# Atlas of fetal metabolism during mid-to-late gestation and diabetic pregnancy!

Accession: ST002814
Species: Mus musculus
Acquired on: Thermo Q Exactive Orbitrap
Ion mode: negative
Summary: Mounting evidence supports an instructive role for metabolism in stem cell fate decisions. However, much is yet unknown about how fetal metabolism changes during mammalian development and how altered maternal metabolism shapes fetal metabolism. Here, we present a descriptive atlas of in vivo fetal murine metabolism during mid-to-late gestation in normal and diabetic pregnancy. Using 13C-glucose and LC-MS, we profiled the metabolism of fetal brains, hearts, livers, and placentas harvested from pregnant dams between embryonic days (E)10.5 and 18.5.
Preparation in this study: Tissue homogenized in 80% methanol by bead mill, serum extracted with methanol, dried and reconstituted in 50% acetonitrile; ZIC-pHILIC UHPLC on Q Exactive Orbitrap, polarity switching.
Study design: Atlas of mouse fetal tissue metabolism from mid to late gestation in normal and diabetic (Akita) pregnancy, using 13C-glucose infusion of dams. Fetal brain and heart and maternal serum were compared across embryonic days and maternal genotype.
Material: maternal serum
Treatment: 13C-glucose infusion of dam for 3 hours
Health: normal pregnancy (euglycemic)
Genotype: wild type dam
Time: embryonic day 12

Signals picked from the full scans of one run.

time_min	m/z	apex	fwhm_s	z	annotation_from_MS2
1.63	223.1688	4.9e5	19	-
1.68	296.2579	6.1e7	22	1
1.68	294.2423	2.3e7	22	1
1.68	254.2477	1.1e7	27	1
1.68	385.1766	7.2e6	22	1
1.68	310.2373	6.4e6	22	1
1.68	276.2320	5.3e6	22	1
1.68	385.1638	2.3e6	22	1
1.68	265.1068	2.2e6	22	-
1.68	211.1323	1.7e6	19	-
1.68	269.1383	1.4e6	22	-
1.68	373.2322	1.3e6	25	-
1.68	226.2162	1.3e6	22	-
1.68	412.1870	1.1e6	25	-
1.68	339.2271	1.1e6	25	-
1.68	213.1844	8.7e5	16	-
1.68	185.1531	8.6e5	14	-
1.68	197.1530	8.2e5	14	-
1.68	323.2684	8.1e5	22	-
1.68	283.3159	8.0e5	31	-
1.68	278.3000	7.6e5	27	-
1.68	306.2057	7.4e5	22	-
1.68	239.1640	7.3e5	16	-
1.68	213.1481	7.3e5	17	-
1.68	322.2374	7.0e5	28	-
1.68	278.3696	6.7e5	19	-
1.68	332.2344	6.6e5	19	-
1.68	237.1483	5.3e5	19	-
1.68	145.0489	5.1e5	22	-
1.68	321.2531	5.1e5	11	-
1.68	391.1986	4.9e5	17	-
1.72	417.1534	1.5e7	22	1
1.72	312.2529	6.2e6	22	1
1.72	314.2685	6.1e6	22	1
1.72	401.1583	3.2e6	19	1
1.72	308.2217	2.0e6	25	1
1.72	171.1373	1.8e6	14	-
1.72	253.1433	1.8e6	14	1
1.72	280.1373	1.7e6	27	1
1.72	198.1847	1.5e6	19	-
1.72	524.2748	1.0e6	22	1
1.72	415.1380	9.3e5	28	-
1.72	480.3071	8.3e5	25	-
1.72	324.2167	6.7e5	19	-
1.72	278.1235	6.7e5	27	-
1.72	280.3831	6.3e5	19	-
1.72	169.1216	5.9e5	11	-
1.72	346.2136	5.4e5	11	-
1.72	437.2648	5.0e5	25	-
1.77	157.1216	8.3e6	14	1
1.77	604.3224	3.2e6	25	1
1.77	155.1059	2.8e6	16	1
1.77	628.3223	2.2e6	28	1
1.77	201.1228	1.6e6	16	-
1.77	326.2319	1.4e6	19	-
1.77	208.1326	8.7e5	25	-
1.77	280.2502	8.5e5	25	-
1.77	500.2752	6.3e5	22	-
1.77	149.0226	5.5e5	19	-
1.82	556.3224	1.6e7	22	1
1.82	584.3538	9.2e6	28	1
1.82	328.2476	8.1e6	19	-
1.82	580.3224	7.4e6	22	1
1.82	321.0419	2.2e6	14	1
1.82	582.3390	1.7e6	22	1
1.82	452.2758	1.1e6	22	1
1.82	155.0696	6.7e5	19	-
1.82	255.2064	6.1e5	22	-
1.82	184.1326	5.9e5	25	-
1.82	433.1485	5.7e5	19	-
1.86	199.0054	1.1e7	16	1
1.86	233.0752	6.2e6	14	2
1.86	148.9508	5.8e6	14	-
1.86	170.1169	3.9e6	19	1
1.86	143.1059	3.7e6	14	1
1.86	467.1579	1.6e6	14	1
1.86	409.2337	1.0e6	22	1
1.86	99.0434	7.5e5	19	-
1.86	307.2105	6.9e5	14	-
1.86	242.1748	5.9e5	11	-
1.86	239.1275	5.7e5	25	-
1.86	359.1847	5.1e5	19	-
1.91	361.2002	5.7e6	14	1
1.91	345.2052	3.8e6	17	1
1.91	239.1751	3.5e6	11	1
1.91	232.0674	2.4e6	14	2
1.91	227.1752	2.2e6	14	1
1.91	431.1324	1.9e6	17	1
1.91	465.1421	1.3e6	17	1
1.91	343.1896	9.4e5	17	1
1.91	389.1952	6.4e5	17	-
1.91	285.2055	5.9e5	22	-
1.91	156.0259	5.1e5	11	-
1.95	129.0903	7.4e6	11	1
1.95	153.0175	2.9e6	11	-
1.95	187.0054	2.0e6	14	-
1.95	377.2677	1.0e6	11	-
1.95	213.1592	9.1e5	8	-
1.95	288.1801	7.9e5	8	-
1.95	344.2424	6.8e5	14	-
1.95	253.0705	6.6e5	14	-
1.95	141.0903	6.3e5	25	-
1.95	156.1012	6.2e5	33	-
1.95	159.1008	5.5e5	14	-
2.00	199.1436	8.9e7	8	1
2.00	190.1432	2.9e7	11	1
2.00	115.0748	2.0e7	8	-
2.00	129.0540	1.5e7	8	-
2.00	181.1330	5.1e6	8	-
2.00	254.1150	3.6e6	11	-
2.00	172.0962	2.9e6	14	-
2.00	149.0590	2.1e6	8	-
2.00	172.1326	1.7e6	11	-
2.00	352.1512	1.3e6	8	-
2.00	200.1276	1.2e6	28	1
2.00	127.0747	7.4e5	11	-
2.00	171.1009	7.3e5	17	-
2.00	311.0757	7.2e5	11	-
2.00	184.0962	6.9e5	14	-
2.00	347.2210	6.8e5	11	-
2.00	240.1227	6.7e5	11	-
2.00	227.0910	6.4e5	11	-
2.00	254.1057	6.2e5	11	-
2.00	157.0852	6.1e5	11	-
2.00	185.0803	5.3e5	17	-
2.00	297.1328	4.8e5	22	-
2.05	135.0434	1.6e7	20	1
2.05	112.9839	5.3e6	14	-
2.05	299.1121	1.2e6	20	-
2.05	242.1385	6.0e5	11	-
2.05	283.1173	5.8e5	14	-
2.05	221.1379	5.2e5	17	-
2.09	185.1279	7.2e5	21	-
2.09	216.1225	5.5e5	48	-
2.14	103.0384	7.7e5	23	-
2.19	172.9897	1.2e7	18	1
2.19	131.0696	6.1e5	42	-
2.24	148.9992	9.2e6	21	1
2.24	101.0591	2.6e6	45	1
2.24	179.0098	1.3e6	24	1
2.24	665.2981	8.3e5	21	1
2.29	115.0383	7.2e5	33	-
2.34	178.0493	2.0e6	45	1
2.34	186.1119	1.4e6	55	1
2.49	121.0278	6.2e5	43	1
2.54	188.9846	8.8e6	15	1
2.54	125.0339	5.5e5	34	1
2.59	117.0540	1.3e6	46	1
2.70	188.0700	7.2e5	34	1
2.80	166.0526	2.6e6	90	-
2.80	87.0435	2.4e6	37	1
2.90	202.0494	5.8e5	31	1
2.90	188.0006	5.6e5	22	1
2.95	85.0279	6.5e5	38	1
3.06	103.0384	2.4e6	9	-
3.11	111.0183	8.9e5	38	1
3.16	217.0023	9.7e5	41	1
3.27	204.0651	2.0e6	32	1
3.27	261.0426	1.3e6	44	1
3.53	212.0008	6.8e6	19	1
3.53	87.0071	1.0e6	32	1
3.59	218.1018	6.7e5	54	1
3.64	73.0279	7.4e5	35	1
3.85	166.0526	2.6e6	23	-
3.85	89.0227	5.8e5	29	-
3.91	166.0163	2.0e6	32	1
3.96	103.0383	2.1e7	39	1
3.96	104.0417	1.1e6	36	1
4.02	90.0261	1.1e6	10	-
4.02	181.0490	5.9e5	36	1
4.07	164.0700	3.5e6	23	1
4.13	89.0227	3.9e7	10	1
4.23	89.0317	8.2e5	29	1
4.23	89.0138	6.8e5	16	-
4.23	89.0447	5.9e5	16	1
4.28	92.0328	1.5e7	29	-
4.28	90.0261	8.6e6	29	1
4.28	135.0645	3.4e6	29	1
4.28	187.0403	1.3e6	23	1
4.28	190.0503	5.2e5	23	1
4.34	166.0526	2.9e6	32	1
4.34	89.0322	7.4e5	16	1
4.34	89.0003	6.4e5	26	1
4.39	89.0227	6.1e7	29	1
4.55	89.0228	3.7e7	19	-
4.55	193.0701	8.9e6	22	1
4.55	130.0856	6.8e6	38	1
4.55	94.9789	2.4e6	195	-
4.55	116.0336	7.6e5	25	1
4.55	152.0005	6.9e5	16	-
4.55	169.0965	6.6e5	35	1
4.61	128.0336	2.0e6	22	1
4.61	196.0711	5.4e5	25	1
4.66	103.0132	1.5e6	25	1
4.66	119.0333	7.3e5	47	1
4.71	146.9642	1.1e6	9	-
4.82	146.9643	2.0e6	19	-
4.87	148.0420	1.6e6	10	1
4.87	155.0081	7.9e5	28	-
4.92	178.0705	5.7e5	28	1
4.97	148.0421	2.4e6	15	1
4.97	187.0708	1.0e6	22	1
5.02	235.9522	4.8e5	31	-
5.08	146.0441	7.6e5	22	1
5.13	203.0810	7.4e6	25	1
5.18	373.0010	8.4e5	15	-
5.23	124.9897	5.2e6	24	1
5.28	157.0601	6.6e5	28	1
5.33	325.0347	1.9e6	18	1
5.38	199.0360	6.4e7	28	1
5.38	399.0806	2.7e7	21	1
5.38	621.1065	6.7e5	21	1
5.43	421.0626	8.7e5	31	1
5.43	407.0663	8.1e5	21	1
5.43	199.0042	6.0e5	12	1
5.48	163.0595	4.4e6	28	1
5.48	391.0630	1.9e6	15	1
5.58	191.0181	6.3e6	28	1
5.58	129.0176	2.5e6	28	1
5.58	632.1697	7.1e5	116	1
5.58	221.0181	5.4e5	37	1
5.64	116.0700	3.7e6	22	1
5.64	443.1050	7.8e5	19	1
5.69	243.0609	1.1e6	28	1	Pseudouridine, C9H12N2O6 [M-H]-
5.69	373.0010	9.1e5	25	1
5.69	351.0694	5.8e5	19	1
5.74	152.9941	6.7e5	22	1
5.80	151.0244	1.4e6	22	1
5.95	114.0544	1.4e6	22	1
6.06	131.0445	5.3e5	23	1
6.06	88.0388	5.0e5	26	1
6.12	180.0650	1.3e6	23	1
6.22	94.9790	2.2e6	305	-
6.28	222.0969	6.0e5	23	1
6.39	173.0915	2.2e6	19	1
6.54	335.0479	1.7e6	16	1	C10H7N8O6-
6.54	96.9681	9.2e5	10	-
6.54	303.0568	5.3e5	16	1
6.54	197.0205	5.0e5	19	1
6.60	167.0194	1.1e7	16	1
6.60	80.9152	7.4e5	10	-
6.60	78.9172	6.8e5	10	-
6.65	135.0282	8.6e6	22	1
6.65	98.9652	2.4e6	10	-
6.65	246.9459	1.7e6	16	1
6.71	157.0346	1.5e6	15	-
6.71	254.8807	9.3e5	16	-
6.71	252.8828	9.1e5	16	-
6.81	208.9331	3.7e6	18	-
6.81	210.9301	1.4e6	18	-
6.81	330.9173	6.0e5	15	1
6.81	360.0283	5.5e5	18	1
6.81	312.9069	4.9e5	15	1
6.86	157.0350	2.2e7	15	1
6.86	280.1024	6.6e6	15	1
6.86	193.0118	4.6e6	15	1
6.86	80.9152	2.5e6	24	-
6.86	78.9173	2.2e6	28	-
6.86	217.0463	1.8e6	18	1
6.86	238.9594	1.8e6	18	1
6.86	236.9615	1.7e6	18	-
6.86	286.1226	1.6e6	18	1
6.86	246.0559	1.5e6	31	1
6.86	250.0919	1.1e6	15	-
6.86	129.0176	8.4e5	25	1
6.86	92.9264	7.6e5	31	-
6.86	283.1125	7.2e5	15	1
6.86	94.9234	6.6e5	31	-
6.86	114.0292	6.5e5	15	-
6.86	283.0285	6.2e5	18	1
6.86	650.1356	5.1e5	22	1
6.86	160.0598	4.8e5	18	-
6.91	96.9681	2.6e7	21	1
6.91	118.0493	9.2e6	15	1
6.91	308.0973	8.7e5	12	1
6.91	319.0047	6.6e5	18	1
6.96	215.0314	8.6e7	43	-
6.96	217.0287	2.9e7	40	1
6.96	218.0412	8.7e6	37	1
6.96	258.9810	5.4e6	22	1
6.96	203.0658	2.3e6	18	1
6.96	262.9856	8.1e5	22	-
6.96	261.9909	6.1e5	18	-
6.96	263.9890	5.2e5	22	1
7.01	198.0595	4.9e6	19	1
7.01	266.9992	1.4e6	18	-
7.01	265.0011	1.3e6	18	-
7.01	222.0452	7.8e5	37	-
7.06	195.0495	4.5e7	19	1
7.06	201.0696	1.9e6	19	-
7.06	381.0703	1.3e6	19	1
7.11	89.0228	4.7e6	12	-
7.11	165.0388	3.2e6	22	1
7.11	383.0980	2.1e6	19	-
7.11	101.0227	1.4e6	12	-
7.11	384.1010	9.3e5	19	-
7.11	385.1042	8.1e5	19	-
7.11	190.0308	8.0e5	19	2
7.11	389.1183	7.4e5	19	1
7.11	386.1078	6.2e5	19	1
7.11	214.9950	5.6e5	19	-
7.11	382.1020	5.1e5	19	-
7.17	154.0605	6.4e6	19	1
7.22	221.0515	2.2e7	40	-
7.22	216.0348	2.1e7	40	-
7.22	217.0375	1.3e7	37	-
7.22	223.0485	7.4e6	40	-
7.22	215.0656	7.5e5	25	1
7.22	215.0421	5.7e5	37	1
7.22	215.0400	4.9e5	37	1
7.27	130.0493	6.5e5	19	-
7.27	115.0294	5.5e5	16	-
7.32	88.0388	3.8e6	19	1
7.32	130.0605	3.7e6	19	1
7.32	310.1240	1.9e6	22	1
7.32	215.1166	5.5e5	37	1
7.32	374.1264	5.1e5	34	-
7.38	89.0228	7.8e6	12	1
7.38	368.1061	1.8e6	34	-
7.38	307.1132	1.2e6	25	-
7.38	182.0646	9.6e5	28	-
7.38	124.0432	9.2e5	18	-
7.38	102.0261	7.6e5	31	-
7.38	120.0366	6.6e5	31	-
7.38	308.1167	5.5e5	22	-
7.38	313.1336	5.3e5	22	1
7.38	124.0191	5.2e5	18	-
7.43	124.0056	1.1e8	21	1
7.43	304.0694	9.8e6	21	1
7.43	179.0545	9.6e6	31	-
7.43	113.0227	4.8e6	31	-
7.43	249.0207	3.8e6	18	1
7.43	101.0228	3.7e6	28	-
7.43	367.1030	3.7e6	34	-
7.43	119.0333	3.1e6	31	-
7.43	310.0895	2.7e6	21	1
7.43	185.0746	2.6e6	31	-
7.43	71.0123	2.5e6	31	-
7.43	180.0579	2.4e6	28	-
7.43	161.0438	2.3e6	31	-
7.43	92.0328	2.3e6	31	-
7.43	359.1179	1.8e6	28	-
7.43	143.0333	1.5e6	31	-
7.43	181.0613	1.3e6	31	-
7.43	369.1094	1.3e6	34	-
7.43	118.0395	1.3e6	31	-
7.43	365.1377	1.1e6	28	1
7.43	114.0261	1.0e6	31	-
7.43	307.0794	9.9e5	21	1
7.43	360.1212	9.3e5	28	-
7.43	105.0362	9.2e5	31	-
7.43	74.0223	8.2e5	31	-
7.43	123.0468	7.7e5	31	-
7.43	125.0051	7.7e5	21	-
7.43	131.0333	7.6e5	31	-
7.43	361.1245	7.1e5	28	-
7.43	79.9554	7.1e5	21	-
7.43	115.0294	6.4e5	15	-
7.43	432.1271	6.4e5	22	1
7.43	162.0472	6.1e5	28	-
7.43	362.1279	5.8e5	28	1
7.48	346.0540	2.6e6	18	1
7.48	271.0028	1.3e6	21	-
7.48	124.0010	8.9e5	18	-
7.48	124.0104	7.7e5	21	1
7.48	167.0640	6.5e5	31	-
7.48	149.0438	5.6e5	31	-
7.53	145.0602	4.3e7	18	1
7.53	325.1237	1.0e7	15	-
7.53	327.1303	3.3e6	18	-
7.53	373.1234	2.0e6	34	-
7.53	148.0702	1.5e6	18	1
7.53	124.0199	1.2e6	12	1
7.53	127.0496	1.1e6	18	1
7.53	370.1131	1.1e6	34	-
7.53	366.1071	1.0e6	34	-
7.53	123.9695	8.8e5	18	-
7.53	292.0572	8.5e5	18	1
7.53	128.0336	5.8e5	18	1
7.57	326.1271	4.5e6	15	-
7.57	331.1438	3.1e6	15	1
7.57	328.1337	2.2e6	15	1
7.57	131.0445	2.1e6	15	1
7.57	236.0762	8.7e5	18	1
7.57	123.9898	8.2e5	12	-
7.57	165.0176	7.6e5	30	-
7.57	311.1082	5.7e5	12	1
7.57	193.0339	5.3e5	40	1
7.63	132.0285	7.9e6	15	1
7.63	395.1287	1.8e6	9	-
7.63	383.0981	1.1e6	15	-
7.63	266.0870	1.0e6	15	1
7.63	175.0708	6.8e5	15	-
7.68	215.0660	3.1e7	12	1
7.68	286.0591	1.2e7	18	1
7.68	292.0790	2.7e6	12	-
7.68	263.0080	2.0e6	15	-
7.68	245.0113	1.6e6	15	1
7.68	289.0690	1.1e6	21	1
7.68	166.0162	7.4e5	18	-
